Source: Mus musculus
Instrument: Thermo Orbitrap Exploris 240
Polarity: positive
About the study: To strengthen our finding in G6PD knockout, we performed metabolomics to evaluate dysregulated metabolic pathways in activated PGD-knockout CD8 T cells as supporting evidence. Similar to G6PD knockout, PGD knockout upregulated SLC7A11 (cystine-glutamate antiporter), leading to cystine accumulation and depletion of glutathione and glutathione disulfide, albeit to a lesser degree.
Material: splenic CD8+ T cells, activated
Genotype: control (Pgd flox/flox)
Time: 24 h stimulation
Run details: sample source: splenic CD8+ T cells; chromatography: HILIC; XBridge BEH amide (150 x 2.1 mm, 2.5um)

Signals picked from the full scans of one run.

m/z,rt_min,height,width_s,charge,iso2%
860.617,2.85,2.3e6,6,1,-
703.577,2.85,2.2e6,6,1,11
886.633,2.85,2.2e6,6,1,27
794.607,2.85,2.1e6,6,1,23
804.556,2.85,1.8e6,5,1,-
718.540,2.85,1.7e6,6,1,-
796.586,2.85,1.7e6,7,1,-
794.571,2.85,1.6e6,7,1,-
792.592,2.85,1.4e6,6,1,-
744.556,2.85,1.3e6,6,1,-
772.587,2.85,1.2e6,17,1,-
882.602,2.85,1.2e6,5,1,-
862.633,2.85,1.1e6,7,1,-
884.618,2.85,1.1e6,5,1,-
510.356,2.85,1.1e6,6,1,-
766.575,2.85,9.3e5,6,1,-
482.325,2.85,9.1e5,5,1,-
701.561,2.85,9.0e5,6,1,-
720.556,2.85,8.9e5,18,1,15
544.340,2.85,8.9e5,5,1,-
822.602,2.85,8.4e5,6,1,-
480.345,2.85,8.3e5,4,1,-
692.524,2.85,7.6e5,6,1,-
195.123,2.90,7.2e6,6,-,-
239.149,2.90,5.4e6,25,1,-
300.202,2.90,2.5e6,24,1,-
144.982,2.90,1.8e6,10,-,-
344.228,2.90,1.4e6,27,1,-
256.175,2.90,1.3e6,23,1,-
146.980,2.90,8.1e5,9,-,-
473.265,2.92,1.3e6,17,-,-
139.123,2.98,4.7e6,4,1,-
157.134,3.00,5.6e6,5,1,-
460.270,3.00,2.5e6,8,1,4
573.238,3.00,1.4e6,8,1,-
185.165,3.00,1.3e6,6,1,-
210.196,3.00,1.2e6,6,1,-
354.185,3.01,1.0e6,7,1,-
367.180,3.04,2.8e6,17,1,-
788.612,3.04,1.3e6,21,1,9
281.096,3.04,1.2e6,22,1,-
355.064,3.04,9.0e5,17,-,-
160.076,3.04,8.9e5,23,1,-
736.577,3.04,7.7e5,20,1,16
192.102,3.06,3.5e6,21,1,-
156.138,3.06,3.0e6,15,1,-
270.316,3.07,1.2e7,11,1,-
176.074,3.07,2.2e6,11,1,3
194.081,3.07,1.3e6,10,1,-
195.123,3.11,5.9e6,17,-,-
123.055,3.11,2.3e6,5,-,-
360.363,3.11,1.0e6,10,1,-
332.331,3.12,5.9e6,9,1,2
139.123,3.19,6.9e6,3,-,-
304.300,3.19,2.6e6,13,1,2
139.123,3.24,9.9e6,3,1,-
159.149,3.24,1.0e6,9,-,-
240.181,3.24,1.0e6,9,-,-
157.134,3.25,1.1e7,9,1,-
185.165,3.25,2.6e6,9,-,-
182.165,3.25,1.2e6,9,-,-
184.181,3.25,1.0e6,9,-,-
139.123,3.29,1.1e7,4,1,-
200.237,3.29,5.9e6,12,-,-
183.149,3.32,1.2e6,24,-,-
210.196,3.34,4.3e6,19,1,-
122.096,3.40,1.8e6,9,-,-
150.128,3.47,1.1e6,12,-,-
164.143,3.47,1.1e6,12,-,-
178.159,3.47,9.5e5,11,-,-
139.123,3.51,1.5e7,8,-,-
240.180,3.51,1.9e6,18,-,-
122.096,3.57,4.2e6,18,-,-
200.237,3.59,1.1e7,18,-,-
136.112,3.59,9.5e5,13,-,-
239.149,3.61,2.9e6,20,-,-
355.063,3.63,1.6e6,32,1,4
178.159,3.63,1.5e6,13,-,-
139.123,3.65,3.8e6,5,-,-
123.055,3.65,1.0e6,11,1,-
139.123,3.69,3.6e6,5,-,-
136.112,3.76,1.2e6,10,-,-
122.096,3.78,9.4e6,12,-,-
240.180,3.78,2.4e6,20,1,-
284.207,3.78,2.1e6,32,1,-
328.233,3.78,9.5e5,19,1,-
200.237,3.80,1.3e7,15,1,-
239.149,3.80,3.6e6,14,1,-
238.090,3.84,1.3e6,5,-,-
139.123,3.86,1.2e7,15,-,-
210.197,3.86,3.3e6,16,-,-
167.154,3.86,9.5e5,15,-,-
122.096,3.93,1.1e7,8,1,-
150.128,3.93,3.9e6,17,1,-
164.143,3.93,3.8e6,23,1,-
178.159,3.93,2.9e6,15,1,-
136.112,3.93,2.3e6,5,1,-
157.134,3.95,9.4e6,5,-,-
380.164,3.95,6.7e6,4,1,-
160.043,3.95,5.5e6,5,1,3
